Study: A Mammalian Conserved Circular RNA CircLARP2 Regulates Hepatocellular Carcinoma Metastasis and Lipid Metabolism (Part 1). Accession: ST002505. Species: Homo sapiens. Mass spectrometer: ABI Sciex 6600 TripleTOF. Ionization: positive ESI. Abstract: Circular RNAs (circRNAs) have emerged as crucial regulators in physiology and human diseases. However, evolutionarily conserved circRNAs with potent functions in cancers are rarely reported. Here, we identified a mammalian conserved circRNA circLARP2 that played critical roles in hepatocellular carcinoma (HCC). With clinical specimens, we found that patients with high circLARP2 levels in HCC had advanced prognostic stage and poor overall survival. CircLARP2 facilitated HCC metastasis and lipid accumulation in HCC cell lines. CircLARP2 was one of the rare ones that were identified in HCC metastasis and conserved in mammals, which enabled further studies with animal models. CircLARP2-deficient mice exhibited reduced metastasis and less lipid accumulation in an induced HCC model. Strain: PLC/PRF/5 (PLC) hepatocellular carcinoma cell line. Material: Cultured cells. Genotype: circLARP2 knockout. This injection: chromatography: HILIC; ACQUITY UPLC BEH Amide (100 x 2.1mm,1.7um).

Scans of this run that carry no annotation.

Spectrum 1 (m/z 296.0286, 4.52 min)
<data>
<pt mass="59.053" y="50"/>
<pt mass="279.117" y="100"/>
<pt mass="296.032" y="50"/>
</data>

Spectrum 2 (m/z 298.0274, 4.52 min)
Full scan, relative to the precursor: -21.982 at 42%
<data>
<pt mass="40.959" y="100"/>
<pt mass="112.891" y="100"/>
<pt mass="136.054" y="50"/>
<pt mass="193.107" y="100"/>
</data>

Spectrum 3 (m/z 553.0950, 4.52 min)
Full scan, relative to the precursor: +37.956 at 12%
<data>
<pt mass="176.871" y="3"/>
<pt mass="296.025" y="100"/>
<pt mass="331.977" y="3"/>
<pt mass="479.051" y="3"/>
<pt mass="553.089" y="10"/>
</data>

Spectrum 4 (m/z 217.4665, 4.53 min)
<data>
<pt mass="69.067" y="15"/>
<pt mass="85.028" y="100"/>
<pt mass="96.048" y="31"/>
<pt mass="138.045" y="15"/>
</data>

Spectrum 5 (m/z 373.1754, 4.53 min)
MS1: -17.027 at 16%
<data>
<pt mass="112.058" y="33"/>
<pt mass="138.050" y="16"/>
<pt mass="156.037" y="100"/>
<pt mass="169.069" y="16"/>
<pt mass="184.080" y="33"/>
<pt mass="184.088" y="33"/>
<pt mass="204.083" y="16"/>
<pt mass="242.074" y="16"/>
<pt mass="242.090" y="33"/>
<pt mass="256.188" y="16"/>
</data>

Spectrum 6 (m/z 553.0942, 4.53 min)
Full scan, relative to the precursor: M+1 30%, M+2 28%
<data>
<pt mass="208.012" y="3"/>
<pt mass="296.032" y="100"/>
<pt mass="479.082" y="3"/>
<pt mass="480.109" y="3"/>
</data>

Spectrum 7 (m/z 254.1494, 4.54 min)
<data>
<pt mass="92.050" y="2"/>
<pt mass="92.058" y="2"/>
<pt mass="94.064" y="6"/>
<pt mass="137.069" y="100"/>
</data>

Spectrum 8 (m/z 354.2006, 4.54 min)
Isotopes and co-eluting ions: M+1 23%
<data>
<pt mass="85.025" y="5"/>
<pt mass="86.091" y="2"/>
<pt mass="93.049" y="2"/>
<pt mass="94.068" y="3"/>
<pt mass="112.897" y="5"/>
<pt mass="137.072" y="100"/>
<pt mass="138.050" y="2"/>
<pt mass="139.051" y="3"/>
<pt mass="159.066" y="3"/>
<pt mass="218.148" y="6"/>
</data>

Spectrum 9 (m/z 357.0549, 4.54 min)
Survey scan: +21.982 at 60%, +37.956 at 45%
<data>
<pt mass="136.051" y="25"/>
<pt mass="140.075" y="100"/>
</data>

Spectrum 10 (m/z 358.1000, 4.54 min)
<data>
<pt mass="115.037" y="50"/>
<pt mass="116.886" y="50"/>
<pt mass="136.938" y="50"/>
<pt mass="177.960" y="50"/>
<pt mass="186.009" y="100"/>
</data>

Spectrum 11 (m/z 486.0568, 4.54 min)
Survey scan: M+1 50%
<data>
<pt mass="177.962" y="100"/>
<pt mass="264.073" y="50"/>
<pt mass="265.076" y="50"/>
<pt mass="282.969" y="50"/>
<pt mass="324.983" y="50"/>
<pt mass="366.063" y="50"/>
<pt mass="384.985" y="50"/>
<pt mass="385.001" y="50"/>
<pt mass="385.026" y="100"/>
<pt mass="486.052" y="100"/>
</data>

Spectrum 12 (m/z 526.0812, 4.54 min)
<data>
<pt mass="112.892" y="100"/>
<pt mass="218.128" y="100"/>
<pt mass="225.976" y="100"/>
<pt mass="230.924" y="100"/>
<pt mass="296.025" y="100"/>
<pt mass="327.206" y="100"/>
</data>

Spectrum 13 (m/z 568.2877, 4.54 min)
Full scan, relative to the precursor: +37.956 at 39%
<data>
<pt mass="281.157" y="5"/>
<pt mass="288.141" y="5"/>
<pt mass="451.188" y="5"/>
<pt mass="451.221" y="5"/>
<pt mass="469.208" y="5"/>
<pt mass="469.229" y="10"/>
<pt mass="551.237" y="5"/>
<pt mass="568.282" y="100"/>
</data>

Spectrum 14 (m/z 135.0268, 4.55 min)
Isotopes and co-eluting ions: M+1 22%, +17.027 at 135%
<data>
<pt mass="46.976" y="100"/>
<pt mass="58.063" y="50"/>
<pt mass="63.003" y="50"/>
<pt mass="89.022" y="50"/>
</data>

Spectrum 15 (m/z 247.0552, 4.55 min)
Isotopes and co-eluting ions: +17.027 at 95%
<data>
<pt mass="42.034" y="25"/>
<pt mass="70.062" y="50"/>
<pt mass="85.022" y="25"/>
<pt mass="112.081" y="25"/>
<pt mass="118.088" y="100"/>
<pt mass="124.084" y="100"/>
<pt mass="124.094" y="25"/>
<pt mass="130.094" y="100"/>
<pt mass="136.064" y="50"/>
</data>

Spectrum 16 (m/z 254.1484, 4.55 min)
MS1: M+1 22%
<data>
<pt mass="92.046" y="1"/>
<pt mass="94.062" y="2"/>
<pt mass="137.069" y="100"/>
</data>

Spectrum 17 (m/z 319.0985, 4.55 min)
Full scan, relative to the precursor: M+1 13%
<data>
<pt mass="81.995" y="33"/>
<pt mass="85.020" y="33"/>
<pt mass="96.925" y="33"/>
<pt mass="102.088" y="33"/>
<pt mass="124.037" y="33"/>
<pt mass="141.986" y="33"/>
<pt mass="141.997" y="100"/>
<pt mass="144.015" y="100"/>
<pt mass="188.000" y="67"/>
</data>

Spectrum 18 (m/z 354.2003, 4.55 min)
<data>
<pt mass="85.028" y="4"/>
<pt mass="92.042" y="2"/>
<pt mass="94.067" y="6"/>
<pt mass="99.045" y="2"/>
<pt mass="112.892" y="4"/>
<pt mass="137.069" y="100"/>
<pt mass="138.053" y="4"/>
<pt mass="159.069" y="4"/>
<pt mass="218.140" y="6"/>
<pt mass="280.050" y="4"/>
</data>

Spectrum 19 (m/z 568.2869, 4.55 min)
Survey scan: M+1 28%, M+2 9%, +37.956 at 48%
<data>
<pt mass="104.056" y="3"/>
<pt mass="169.092" y="3"/>
<pt mass="209.997" y="3"/>
<pt mass="225.967" y="6"/>
<pt mass="271.123" y="11"/>
<pt mass="271.151" y="6"/>
<pt mass="288.143" y="6"/>
<pt mass="469.202" y="6"/>
<pt mass="469.226" y="6"/>
<pt mass="568.289" y="100"/>
</data>

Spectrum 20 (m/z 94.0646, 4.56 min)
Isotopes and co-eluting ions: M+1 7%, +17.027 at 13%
<data>
<pt mass="94.064" y="100"/>
</data>

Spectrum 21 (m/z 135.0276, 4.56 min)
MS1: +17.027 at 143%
<data>
<pt mass="46.978" y="100"/>
<pt mass="61.009" y="50"/>
<pt mass="74.000" y="100"/>
</data>

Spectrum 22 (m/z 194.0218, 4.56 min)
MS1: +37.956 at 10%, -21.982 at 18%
<data>
<pt mass="135.043" y="100"/>
</data>

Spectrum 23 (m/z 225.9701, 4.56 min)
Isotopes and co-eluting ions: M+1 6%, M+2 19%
<data>
<pt mass="57.065" y="100"/>
<pt mass="86.095" y="100"/>
<pt mass="102.006" y="100"/>
<pt mass="180.100" y="100"/>
</data>

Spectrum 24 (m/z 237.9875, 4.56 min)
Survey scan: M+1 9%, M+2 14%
<data>
<pt mass="94.928" y="33"/>
<pt mass="112.007" y="33"/>
<pt mass="120.097" y="67"/>
<pt mass="121.099" y="33"/>
<pt mass="121.108" y="67"/>
<pt mass="122.069" y="33"/>
<pt mass="137.071" y="100"/>
<pt mass="152.925" y="33"/>
<pt mass="177.067" y="67"/>
<pt mass="196.920" y="67"/>
</data>

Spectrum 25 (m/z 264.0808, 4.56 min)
<data>
<pt mass="40.960" y="16"/>
<pt mass="45.045" y="100"/>
<pt mass="87.102" y="16"/>
<pt mass="184.090" y="16"/>
<pt mass="190.013" y="16"/>
<pt mass="216.041" y="16"/>
<pt mass="216.070" y="16"/>
</data>

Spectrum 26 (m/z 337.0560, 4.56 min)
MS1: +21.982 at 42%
<data>
<pt mass="82.002" y="22"/>
<pt mass="85.030" y="11"/>
<pt mass="86.955" y="22"/>
<pt mass="114.887" y="11"/>
<pt mass="115.980" y="11"/>
<pt mass="141.999" y="33"/>
<pt mass="144.019" y="54"/>
<pt mass="159.068" y="11"/>
<pt mass="188.005" y="100"/>
<pt mass="337.053" y="11"/>
</data>

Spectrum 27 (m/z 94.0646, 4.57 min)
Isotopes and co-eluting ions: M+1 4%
<data>
<pt mass="78.033" y="100"/>
</data>

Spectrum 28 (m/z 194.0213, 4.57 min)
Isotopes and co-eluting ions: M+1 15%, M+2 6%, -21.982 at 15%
<data>
<pt mass="40.957" y="100"/>
</data>

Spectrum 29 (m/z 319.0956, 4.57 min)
<data>
<pt mass="81.993" y="50"/>
<pt mass="86.951" y="25"/>
<pt mass="96.916" y="50"/>
<pt mass="141.992" y="25"/>
<pt mass="144.015" y="50"/>
<pt mass="170.057" y="50"/>
<pt mass="187.999" y="100"/>
<pt mass="189.030" y="25"/>
</data>

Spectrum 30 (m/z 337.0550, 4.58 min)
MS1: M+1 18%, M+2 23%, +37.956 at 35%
<data>
<pt mass="81.997" y="18"/>
<pt mass="86.955" y="18"/>
<pt mass="110.979" y="18"/>
<pt mass="112.894" y="27"/>
<pt mass="114.884" y="9"/>
<pt mass="114.896" y="27"/>
<pt mass="115.980" y="9"/>
<pt mass="141.997" y="27"/>
<pt mass="144.019" y="36"/>
<pt mass="188.009" y="100"/>
</data>

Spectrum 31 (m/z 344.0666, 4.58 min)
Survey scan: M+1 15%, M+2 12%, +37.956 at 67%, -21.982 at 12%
<data>
<pt mass="72.075" y="100"/>
<pt mass="87.047" y="100"/>
<pt mass="104.054" y="100"/>
<pt mass="133.081" y="100"/>
<pt mass="247.109" y="100"/>
<pt mass="303.110" y="100"/>
<pt mass="327.084" y="100"/>
</data>

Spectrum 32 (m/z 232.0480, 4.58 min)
<data>
<pt mass="60.082" y="4"/>
<pt mass="61.011" y="4"/>
<pt mass="82.995" y="9"/>
<pt mass="85.025" y="53"/>
<pt mass="133.081" y="9"/>
<pt mass="133.091" y="13"/>
<pt mass="146.060" y="9"/>
<pt mass="160.076" y="13"/>
<pt mass="161.082" y="100"/>
<pt mass="184.046" y="9"/>
</data>

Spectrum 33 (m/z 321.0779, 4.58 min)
<data>
<pt mass="61.008" y="100"/>
<pt mass="98.917" y="50"/>
<pt mass="128.033" y="50"/>
<pt mass="172.023" y="100"/>
<pt mass="225.043" y="50"/>
<pt mass="228.050" y="50"/>
<pt mass="304.042" y="50"/>
</data>

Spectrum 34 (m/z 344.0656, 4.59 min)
<data>
<pt mass="98.979" y="100"/>
<pt mass="344.062" y="100"/>
</data>

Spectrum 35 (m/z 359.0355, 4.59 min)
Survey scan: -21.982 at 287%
<data>
<pt mass="119.069" y="33"/>
<pt mass="140.060" y="33"/>
<pt mass="181.954" y="33"/>
<pt mass="209.984" y="33"/>
<pt mass="227.069" y="33"/>
<pt mass="240.084" y="33"/>
<pt mass="240.100" y="100"/>
<pt mass="240.117" y="33"/>
<pt mass="258.000" y="33"/>
</data>

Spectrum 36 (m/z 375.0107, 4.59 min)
<data>
<pt mass="206.042" y="50"/>
<pt mass="222.011" y="50"/>
<pt mass="244.085" y="100"/>
</data>

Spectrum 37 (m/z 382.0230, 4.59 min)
<data>
<pt mass="112.904" y="67"/>
<pt mass="116.054" y="33"/>
<pt mass="194.055" y="33"/>
<pt mass="309.099" y="33"/>
<pt mass="341.079" y="100"/>
<pt mass="382.026" y="33"/>
</data>

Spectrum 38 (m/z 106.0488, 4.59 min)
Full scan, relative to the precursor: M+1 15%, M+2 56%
<data>
<pt mass="44.049" y="100"/>
</data>

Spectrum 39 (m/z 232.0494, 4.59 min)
<data>
<pt mass="56.049" y="3"/>
<pt mass="61.013" y="6"/>
<pt mass="82.999" y="9"/>
<pt mass="85.028" y="26"/>
<pt mass="104.053" y="6"/>
<pt mass="132.086" y="6"/>
<pt mass="133.083" y="9"/>
<pt mass="146.067" y="6"/>
<pt mass="160.076" y="14"/>
<pt mass="161.078" y="100"/>
</data>

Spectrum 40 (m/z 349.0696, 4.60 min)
<data>
<pt mass="69.070" y="33"/>
<pt mass="112.001" y="33"/>
<pt mass="156.004" y="100"/>
<pt mass="305.053" y="33"/>
</data>

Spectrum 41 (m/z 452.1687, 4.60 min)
<data>
<pt mass="230.918" y="50"/>
<pt mass="281.046" y="50"/>
<pt mass="303.127" y="100"/>
<pt mass="321.054" y="50"/>
<pt mass="321.071" y="50"/>
<pt mass="321.094" y="100"/>
<pt mass="355.195" y="50"/>
</data>

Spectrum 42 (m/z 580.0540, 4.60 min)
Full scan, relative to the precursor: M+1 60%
<data>
<pt mass="225.967" y="100"/>
<pt mass="311.044" y="100"/>
<pt mass="393.044" y="100"/>
<pt mass="431.066" y="100"/>
<pt mass="431.093" y="100"/>
</data>

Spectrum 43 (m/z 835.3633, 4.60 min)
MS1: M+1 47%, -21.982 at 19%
<data>
<pt mass="835.348" y="71"/>
<pt mass="835.364" y="100"/>
<pt mass="835.401" y="42"/>
<pt mass="835.457" y="9"/>
</data>

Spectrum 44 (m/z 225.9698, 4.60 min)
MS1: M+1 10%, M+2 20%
<data>
<pt mass="56.049" y="100"/>
<pt mass="61.010" y="100"/>
<pt mass="74.019" y="25"/>
<pt mass="110.067" y="25"/>
</data>

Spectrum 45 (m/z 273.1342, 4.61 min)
<data>
<pt mass="92.051" y="2"/>
<pt mass="94.066" y="2"/>
<pt mass="134.056" y="2"/>
<pt mass="137.069" y="100"/>
<pt mass="187.034" y="4"/>
</data>

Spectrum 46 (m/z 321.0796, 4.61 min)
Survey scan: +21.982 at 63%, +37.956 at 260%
<data>
<pt mass="61.008" y="33"/>
<pt mass="104.050" y="33"/>
<pt mass="128.027" y="33"/>
<pt mass="128.043" y="33"/>
<pt mass="172.031" y="100"/>
<pt mass="176.038" y="33"/>
<pt mass="182.032" y="33"/>
<pt mass="189.995" y="33"/>
<pt mass="199.069" y="33"/>
<pt mass="242.052" y="33"/>
</data>

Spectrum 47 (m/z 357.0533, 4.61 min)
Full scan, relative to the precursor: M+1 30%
<data>
<pt mass="137.069" y="100"/>
<pt mass="163.971" y="100"/>
<pt mass="266.082" y="100"/>
<pt mass="269.275" y="100"/>
</data>

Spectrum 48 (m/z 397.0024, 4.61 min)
<data>
<pt mass="176.072" y="25"/>
<pt mass="188.005" y="50"/>
<pt mass="209.988" y="100"/>
<pt mass="210.011" y="50"/>
<pt mass="225.969" y="75"/>
<pt mass="324.044" y="50"/>
<pt mass="324.054" y="25"/>
<pt mass="324.072" y="25"/>
<pt mass="337.042" y="50"/>
<pt mass="337.058" y="25"/>
</data>

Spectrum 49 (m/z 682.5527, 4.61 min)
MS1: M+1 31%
<data>
<pt mass="225.961" y="50"/>
<pt mass="264.265" y="100"/>
<pt mass="329.184" y="50"/>
<pt mass="502.478" y="50"/>
<pt mass="502.512" y="100"/>
<pt mass="502.534" y="50"/>
<pt mass="520.509" y="50"/>
</data>

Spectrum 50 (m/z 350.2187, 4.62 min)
<data>
<pt mass="104.053" y="100"/>
<pt mass="120.082" y="100"/>
<pt mass="158.085" y="100"/>
<pt mass="203.146" y="100"/>
<pt mass="218.125" y="100"/>
<pt mass="350.217" y="100"/>
</data>

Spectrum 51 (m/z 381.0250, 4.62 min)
<data>
<pt mass="188.051" y="20"/>
<pt mass="194.020" y="40"/>
<pt mass="194.026" y="20"/>
<pt mass="209.988" y="100"/>
<pt mass="263.053" y="20"/>
<pt mass="263.076" y="40"/>
<pt mass="273.065" y="20"/>
<pt mass="308.079" y="20"/>
<pt mass="308.099" y="20"/>
<pt mass="321.084" y="40"/>
</data>

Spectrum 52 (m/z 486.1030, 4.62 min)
<data>
<pt mass="337.045" y="100"/>
<pt mass="337.068" y="100"/>
</data>

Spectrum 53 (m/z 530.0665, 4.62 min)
<data>
<pt mass="194.020" y="100"/>
<pt mass="209.990" y="33"/>
<pt mass="211.987" y="33"/>
<pt mass="359.016" y="67"/>
</data>

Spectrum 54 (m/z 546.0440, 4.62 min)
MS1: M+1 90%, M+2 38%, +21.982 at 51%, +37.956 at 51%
<data>
<pt mass="209.980" y="33"/>
<pt mass="209.997" y="67"/>
<pt mass="225.963" y="33"/>
<pt mass="375.019" y="33"/>
<pt mass="546.039" y="100"/>
</data>

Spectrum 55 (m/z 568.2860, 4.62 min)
<data>
<pt mass="104.051" y="4"/>
<pt mass="209.995" y="13"/>
<pt mass="210.005" y="4"/>
<pt mass="225.961" y="13"/>
<pt mass="225.971" y="17"/>
<pt mass="271.114" y="9"/>
<pt mass="288.141" y="9"/>
<pt mass="434.182" y="9"/>
<pt mass="469.210" y="9"/>
<pt mass="568.278" y="100"/>
</data>

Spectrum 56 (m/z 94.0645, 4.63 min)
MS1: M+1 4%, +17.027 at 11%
<data>
<pt mass="79.042" y="100"/>
<pt mass="94.066" y="67"/>
</data>

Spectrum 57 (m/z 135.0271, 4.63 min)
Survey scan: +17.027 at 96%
<data>
<pt mass="41.036" y="100"/>
<pt mass="46.973" y="100"/>
<pt mass="53.036" y="100"/>
<pt mass="63.001" y="100"/>
<pt mass="72.989" y="100"/>
<pt mass="89.023" y="100"/>
</data>

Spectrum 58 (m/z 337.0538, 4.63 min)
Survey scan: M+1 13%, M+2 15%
<data>
<pt mass="81.988" y="8"/>
<pt mass="82.000" y="8"/>
<pt mass="86.959" y="23"/>
<pt mass="93.995" y="8"/>
<pt mass="113.974" y="8"/>
<pt mass="115.975" y="15"/>
<pt mass="141.999" y="38"/>
<pt mass="144.012" y="77"/>
<pt mass="188.003" y="100"/>
<pt mass="319.098" y="8"/>
</data>

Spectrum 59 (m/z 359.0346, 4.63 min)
<data>
<pt mass="119.069" y="50"/>
<pt mass="132.102" y="50"/>
<pt mass="143.115" y="50"/>
<pt mass="171.121" y="50"/>
<pt mass="209.993" y="100"/>
<pt mass="223.078" y="100"/>
<pt mass="227.058" y="50"/>
<pt mass="240.098" y="100"/>
<pt mass="240.111" y="50"/>
<pt mass="269.074" y="100"/>
</data>

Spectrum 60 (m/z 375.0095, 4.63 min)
<data>
<pt mass="206.038" y="100"/>
</data>
